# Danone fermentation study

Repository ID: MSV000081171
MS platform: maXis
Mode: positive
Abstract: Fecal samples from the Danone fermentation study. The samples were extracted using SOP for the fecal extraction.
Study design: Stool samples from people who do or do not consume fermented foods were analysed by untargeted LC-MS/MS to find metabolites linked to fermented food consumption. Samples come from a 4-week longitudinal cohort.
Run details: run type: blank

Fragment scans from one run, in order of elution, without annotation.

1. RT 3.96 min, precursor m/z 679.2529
**over 15%** 365.1364 / 337.1036 / 366.1375
**up to 15%** 338.1076 / 234.8874 / 366.0910 / 365.0769 / 492.8076 / 367.1536 / 200.0025 / 560.0342

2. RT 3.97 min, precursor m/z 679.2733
**over 15%** 365.1371 / 337.1064 / 366.1413
**up to 15%** 338.1068 / 367.1422 / 337.9951 / 300.9299 / 375.1872

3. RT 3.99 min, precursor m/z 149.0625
**over 15%** 149.0591 / 105.0334
**up to 15%** 131.9902 / 132.0038

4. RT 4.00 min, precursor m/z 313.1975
**over 15%** 149.0592
**up to 15%** 313.1969 / 105.0341 / 137.0301 / 157.0119 / 271.1566 / 295.0529 / 131.0013

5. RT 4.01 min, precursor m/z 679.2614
**over 15%** 365.1343 / 337.1043 / 366.1409 / 338.1053
**up to 15%** 365.0334 / 675.3783 / 134.9993 / 339.1099 / 365.0866

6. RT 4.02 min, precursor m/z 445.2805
**over 15%** 294.0262 / 407.0703 / 233.1156 / 99.9746 / 392.9781 / 216.9140 / 442.3349 / 362.2144 / 164.9213 / 208.8958 / 243.8731 / 193.1310 / 234.0779 / 306.0699 / 420.0312 / 215.0212 / 300.8779 / 209.0240 / 421.9763 / 286.8910 / 357.0061 / 425.0916

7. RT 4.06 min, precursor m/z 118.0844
**over 15%** 118.0863
**up to 15%** 76.9333 / 96.9934

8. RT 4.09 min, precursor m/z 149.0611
**over 15%** 149.0592
**up to 15%** 105.0342 / 135.1048 / 107.0316 / 116.0058 / 140.9503 / 106.0234 / 120.0815 / 136.1029

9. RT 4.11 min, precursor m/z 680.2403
**over 15%** 365.1339 / 337.1044
**up to 15%** 366.1458 / 365.0700 / 338.1161 / 367.1463 / 649.6140 / 633.4861 / 337.0213 / 216.9256 / 501.1495 / 593.0477 / 364.1180 / 196.9773 / 215.0175 / 107.0795 / 430.8209 / 114.0950 / 285.0373 / 183.0599 / 233.0326 / 349.0102

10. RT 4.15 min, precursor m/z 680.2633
**over 15%** 365.1343 / 337.1048 / 366.1418
**up to 15%** 338.1078 / 618.0485 / 417.3901 / 245.1136 / 366.1096 / 163.0729 / 677.9537 / 233.0646 / 289.0893 / 178.8602 / 677.3828 / 522.0151 / 258.8888 / 295.6842 / 339.1119 / 523.1463 / 672.0647

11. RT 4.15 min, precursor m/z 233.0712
**over 15%** 209.0703 / 105.0313 / 211.0828 / 167.9648 / 217.0988 / 218.0673 / 214.1773 / 143.0814 / 169.9483 / 209.0258 / 170.9531 / 215.0286

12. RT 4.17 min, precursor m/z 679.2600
**over 15%** 365.1351 / 337.1062 / 366.1434
**up to 15%** 339.0984 / 338.1074 / 499.9705 / 350.9042 / 382.2118 / 423.4983 / 375.7542 / 504.7765 / 121.0981 / 366.0204 / 608.6740 / 271.0080 / 367.1331 / 460.8384 / 365.0618 / 338.0540 / 366.9797 / 189.1237 / 284.0031

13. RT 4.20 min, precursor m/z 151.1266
**over 15%** 135.1039 / 134.0939 / 106.0358 / 128.0243 / 115.9768 / 89.0617 / 123.0231

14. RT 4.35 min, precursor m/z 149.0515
**over 15%** 105.0309 / 135.1042 / 113.9681 / 138.0283
**up to 15%** 135.0495

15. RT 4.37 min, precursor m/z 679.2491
**over 15%** 365.1343 / 337.1019 / 366.1422
**up to 15%** 338.1088 / 313.2091 / 298.0985 / 623.8478 / 367.1461 / 423.0551 / 597.5587 / 320.9876 / 529.0685 / 242.0387 / 332.8751 / 368.1204 / 158.9656 / 217.1028 / 354.8295 / 616.6564 / 318.8290 / 676.2634

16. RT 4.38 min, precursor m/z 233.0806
**over 15%** 233.0780 / 105.0310
**up to 15%** 209.0712 / 228.9620 / 208.8941 / 197.0109 / 209.1991 / 214.0480 / 199.0255 / 210.8916 / 129.0909 / 118.9196 / 168.0004 / 209.7830 / 173.0076 / 215.0240 / 209.1754 / 209.1138 / 175.0406 / 209.0312

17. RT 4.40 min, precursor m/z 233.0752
**over 15%** 233.0745
**up to 15%** 212.9814 / 197.0099 / 215.0199 / 171.0364 / 80.9466 / 152.9349 / 191.9703 / 215.2085 / 169.9484

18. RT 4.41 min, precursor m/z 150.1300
**over 15%** 150.1278 / 135.1041
**up to 15%** 105.0335 / 134.0949 / 106.0381 / 88.0099 / 120.0833 / 131.9271 / 132.0050 / 95.0475

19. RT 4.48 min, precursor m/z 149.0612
**over 15%** 149.0594 / 135.1050
**up to 15%** 105.0361 / 120.0767 / 107.9502 / 126.0315 / 126.9729 / 134.0986

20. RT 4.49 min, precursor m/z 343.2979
**over 15%** 163.0755 / 240.2313 / 105.0334 / 164.0797
**up to 15%** 241.2358 / 164.0640 / 183.1749 / 343.3006 / 305.2585 / 149.0654 / 151.0030 / 280.9424 / 257.9300 / 209.1429 / 264.2097 / 164.8381 / 316.9033

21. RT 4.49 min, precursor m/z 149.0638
**over 15%** 135.1050 / 105.0333 / 117.0382 / 138.0012 / 113.0931

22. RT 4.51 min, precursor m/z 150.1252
**over 15%** 150.1273
**up to 15%** 135.1035 / 105.0355 / 133.0943 / 132.0025 / 136.1104

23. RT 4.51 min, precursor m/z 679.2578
**over 15%** 365.1354 / 337.1037 / 366.1429
**up to 15%** 367.4513 / 366.1033 / 145.0634 / 126.0262 / 599.6804 / 365.0555 / 365.2040 / 338.0947 / 279.0879 / 93.0889 / 151.0739 / 599.0551 / 368.7469 / 614.9914 / 623.7953 / 74.9316 / 374.8390 / 406.1663 / 632.9147

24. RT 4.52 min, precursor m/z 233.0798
**over 15%** 233.0767 / 215.0231
**up to 15%** 218.0692 / 184.1402 / 121.1055 / 151.9765 / 190.0985 / 164.9194 / 208.9834 / 105.0274 / 188.9256 / 205.0084 / 151.9383 / 197.0849 / 160.9907

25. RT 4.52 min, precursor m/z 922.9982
**over 15%** 789.9911 / 677.9767 / 565.9608 / 453.9493 / 321.9253 / 247.9299 / 657.9688 / 790.9960 / 545.9557
**up to 15%** 431.9479 / 229.9196 / 678.9733 / 236.9594 / 789.9299 / 299.9233 / 245.9395 / 320.9201 / 566.9393 / 433.9331 / 523.9190 / 362.9308 / 563.9661

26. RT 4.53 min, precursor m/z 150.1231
**over 15%** 135.1051 / 105.0329
**up to 15%** 106.0380 / 134.0959 / 135.0693 / 77.0405

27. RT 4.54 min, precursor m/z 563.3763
**over 15%** 365.1303 / 337.1068 / 489.0610 / 528.8723 / 173.0071 / 334.0229 / 327.9729 / 388.8148 / 448.8343 / 378.8748 / 297.8885 / 488.8838 / 338.1147 / 256.7301 / 522.9187 / 504.9774 / 304.9766 / 482.8911 / 408.9630

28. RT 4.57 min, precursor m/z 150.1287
**over 15%** 150.1279 / 135.1031
**up to 15%** 105.0356 / 106.0334 / 77.0340 / 120.0837 / 88.9518 / 134.0932

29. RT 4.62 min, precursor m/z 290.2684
**over 15%** 290.2662 / 242.2478
**up to 15%** 277.0118 / 240.9641 / 157.0089 / 225.0053 / 243.2410 / 245.1039 / 106.0857 / 109.0965 / 139.0081 / 228.9313 / 221.0314 / 281.0110 / 160.9556 / 90.9773 / 185.9929

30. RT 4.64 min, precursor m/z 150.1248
**over 15%** 150.1274 / 135.1051
**up to 15%** 105.0319 / 136.1084 / 131.9984 / 120.0823 / 134.0936

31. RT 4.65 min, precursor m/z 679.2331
**over 15%** 365.1332 / 337.1048 / 366.1401
**up to 15%** 338.1125 / 578.2000 / 276.9105 / 297.0108

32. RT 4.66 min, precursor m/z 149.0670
**over 15%** 135.1036 / 105.0329 / 131.9361 / 75.9434 / 122.0195 / 140.0135 / 146.0311
**up to 15%** 120.0880 / 123.0288 / 125.9382 / 134.0995

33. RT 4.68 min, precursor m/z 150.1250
**over 15%** 150.1277 / 135.1055
**up to 15%** 105.0357 / 106.0337 / 122.0089 / 136.1124 / 120.0816 / 131.9268

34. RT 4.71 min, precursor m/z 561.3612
**over 15%** 561.3611 / 337.0989
**up to 15%** 497.8968 / 154.9420 / 483.1576 / 277.1783 / 347.8841 / 357.8837 / 212.9666 / 424.8851 / 300.9082 / 226.8954 / 319.9223 / 391.0899 / 537.9828 / 559.4490 / 443.1808 / 334.8290 / 364.9088 / 529.1212 / 323.0113 / 451.9313

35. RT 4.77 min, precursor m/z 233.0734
**over 15%** 210.1024 / 147.0785 / 215.0152 / 154.9451 / 217.0178 / 106.0358 / 216.1588 / 164.9279 / 197.0132 / 158.9958 / 169.9477 / 214.1586 / 178.9974 / 210.9528

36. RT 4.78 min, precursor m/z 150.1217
**over 15%** 135.1041 / 105.0353 / 136.1067
**up to 15%** 138.0010 / 148.0917 / 88.0140 / 134.0940 / 138.0537 / 91.0541

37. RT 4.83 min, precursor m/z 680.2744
**over 15%** 365.1360 / 337.1025
**up to 15%** 366.1400 / 338.1068 / 605.0052 / 614.8449 / 196.9769 / 200.8949 / 614.0199 / 359.2338 / 615.9705

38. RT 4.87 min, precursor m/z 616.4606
**over 15%** 616.4613 / 117.0913 / 175.1304 / 599.4385 / 596.1955 / 433.9369 / 552.4238 / 546.6455 / 144.9593 / 224.9175 / 337.1011 / 115.0762 / 465.1334 / 113.0967 / 163.0764 / 417.0580 / 552.7130 / 319.0998 / 519.0557 / 548.8436 / 599.3163 / 149.0546

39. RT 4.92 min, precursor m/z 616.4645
**over 15%** 176.1321 / 600.4291 / 595.3001 / 337.1098 / 329.3636 / 616.4628 / 217.9265 / 357.1312 / 579.0470 / 291.2165 / 578.9715 / 115.9662 / 411.9365 / 173.1156 / 175.1351 / 279.0419 / 284.8583 / 434.9764 / 599.4305 / 117.0912 / 331.0504 / 456.7600

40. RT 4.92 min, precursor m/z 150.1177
**over 15%** 135.1043 / 105.0330
**up to 15%** 123.0911 / 126.9664 / 136.1084 / 106.0364

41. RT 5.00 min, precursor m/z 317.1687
**over 15%** 149.0597 / 150.0621
**up to 15%** 105.0340 / 292.2577 / 272.9498

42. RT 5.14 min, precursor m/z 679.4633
**over 15%** 365.1356 / 337.1061 / 679.4623
**up to 15%** 338.1162 / 366.1350 / 677.8740 / 268.3315 / 336.3732 / 304.1633 / 214.9666 / 648.0269 / 661.0684 / 214.9967 / 334.0370 / 340.1195 / 366.0672 / 369.9921 / 518.7916 / 630.0596

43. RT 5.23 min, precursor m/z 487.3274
**over 15%** 487.3272
**up to 15%** 164.9415 / 200.8890 / 123.0929 / 261.0018 / 431.9942 / 216.0389 / 117.9940 / 198.0202 / 252.0913 / 340.1247 / 396.9330 / 260.8690 / 305.0343 / 314.2744 / 306.8638 / 402.8415 / 233.0729 / 231.0084 / 313.2714 / 168.9157 / 304.8563

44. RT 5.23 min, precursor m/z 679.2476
**over 15%** 365.1368 / 337.1012
**up to 15%** 338.1057 / 367.2313 / 366.1481 / 446.0981 / 365.0618 / 367.1428 / 419.1382 / 315.8323

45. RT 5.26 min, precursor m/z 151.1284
**over 15%** 151.1300 / 135.1036
**up to 15%** 134.0926 / 107.9302

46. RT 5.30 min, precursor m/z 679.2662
**over 15%** 365.1348 / 337.1049 / 677.4483 / 366.1378
**up to 15%** 338.1080 / 677.4011 / 337.0418 / 367.1644 / 366.0235 / 305.1350 / 151.0214 / 520.7239 / 340.0317 / 367.1436 / 230.8592 / 230.9016 / 467.1200 / 505.3277

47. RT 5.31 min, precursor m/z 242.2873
**over 15%** 242.2841 / 85.1005
**up to 15%** 105.0316 / 220.8997 / 213.1795 / 197.0100 / 237.0974 / 209.1487 / 204.0754

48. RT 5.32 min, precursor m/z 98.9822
**over 15%** 98.9841
**up to 15%** 90.9495

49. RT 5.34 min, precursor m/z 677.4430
**over 15%** 365.1366 / 337.1001 / 677.4402 / 366.1368
**up to 15%** 361.2304 / 439.4916 / 630.9582 / 336.9444 / 451.3126 / 661.0193 / 338.1116 / 367.1425 / 546.0038 / 214.9966 / 326.8466 / 200.9456 / 139.0226 / 674.4918 / 319.0412 / 362.0848 / 364.7984 / 583.2404

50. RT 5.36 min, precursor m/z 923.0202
**over 15%** 923.0146 / 789.9912 / 677.9778 / 565.9576 / 247.9320 / 321.9318 / 433.9469
**up to 15%** 453.9502 / 248.9183 / 808.0013 / 342.9256 / 268.9220 / 790.9954 / 452.9475 / 341.9458 / 552.0045 / 246.9212 / 789.8975 / 248.9992 / 319.9377 / 340.9196 / 380.9793

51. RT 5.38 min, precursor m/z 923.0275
**over 15%** 789.9900 / 677.9771 / 321.9305 / 565.9587 / 247.9327 / 341.9344 / 453.9530 / 250.9169 / 655.9813 / 657.9692
**up to 15%** 678.9863 / 337.9435 / 451.9526 / 790.9941 / 245.9315 / 675.9733 / 365.1528 / 543.9729 / 545.9565 / 679.9714 / 563.9579 / 678.9415

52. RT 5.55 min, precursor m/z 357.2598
**over 15%** 357.2623
**up to 15%** 355.2837 / 288.9106 / 324.1692 / 342.1622 / 125.0994 / 210.9067 / 163.1473 / 239.0545 / 257.0827 / 339.0635 / 220.2080 / 198.9602 / 276.0808 / 186.9043 / 303.1514 / 353.3733

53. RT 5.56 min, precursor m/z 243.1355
**over 15%** 243.1374
**up to 15%** 204.0516 / 225.1894 / 143.9589 / 233.0675 / 86.0954

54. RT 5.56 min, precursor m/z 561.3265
**over 15%** 561.3273
**up to 15%** 143.0871 / 147.0201 / 391.8625 / 430.3287 / 260.7573 / 90.9805 / 232.8831 / 411.8314 / 184.9775 / 495.9199 / 469.3098 / 516.3245 / 164.9286 / 449.8302 / 149.0625 / 216.9203 / 227.0172 / 229.1104 / 325.0170 / 162.9961 / 165.0123

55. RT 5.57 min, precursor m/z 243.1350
**over 15%** 243.1352
**up to 15%** 211.1240 / 167.0989 / 85.1027 / 186.1104 / 219.9741 / 221.0466 / 202.0432 / 232.1366 / 225.2180

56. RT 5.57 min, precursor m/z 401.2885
**over 15%** 401.2902
**up to 15%** 305.2055 / 299.9659 / 399.2239 / 342.8723 / 321.2017 / 90.9759 / 355.0065 / 383.0426 / 399.3048

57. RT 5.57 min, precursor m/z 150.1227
**over 15%** 135.1031 / 105.0348
**up to 15%** 106.0405 / 136.1115 / 134.0938

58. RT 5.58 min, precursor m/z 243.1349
**over 15%** 243.1358
**up to 15%** 228.9589 / 226.2263 / 162.0092 / 179.0812 / 213.9417 / 129.0701 / 192.9802 / 225.9636

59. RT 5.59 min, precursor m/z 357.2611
**over 15%** 357.2611
**up to 15%** 355.2854 / 310.9023 / 288.9362 / 194.9283 / 270.9377 / 330.9014 / 87.9802 / 310.0452 / 81.0688 / 258.8794 / 299.1646 / 355.2234 / 163.0787 / 220.9321 / 183.0346 / 272.0229

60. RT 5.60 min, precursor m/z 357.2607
**over 15%** 357.2637 / 355.2901 / 288.9334
**up to 15%** 219.2133 / 331.9791 / 220.9303 / 220.9102 / 314.2977 / 286.9030 / 299.0017 / 298.2486

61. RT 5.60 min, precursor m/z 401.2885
**over 15%** 401.2825
**up to 15%** 399.3112 / 106.0377 / 250.9520 / 290.8770 / 339.1840 / 337.2921 / 197.0152 / 340.8734 / 117.0888 / 377.9267 / 212.1145 / 297.2847 / 376.8708 / 198.0158 / 338.8918 / 332.9102

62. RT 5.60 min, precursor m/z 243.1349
**over 15%** 243.1383 / 141.0206 / 115.1104 / 180.0250 / 85.1044 / 105.0336 / 200.1302

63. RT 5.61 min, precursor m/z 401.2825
**over 15%** 296.2947 / 399.3150 / 335.0086 / 149.0671 / 339.3304 / 334.0406 / 371.8932 / 99.0237 / 248.8904 / 268.9032 / 257.9749 / 389.0949 / 395.0450 / 331.2098 / 399.0790 / 223.1485 / 355.1916
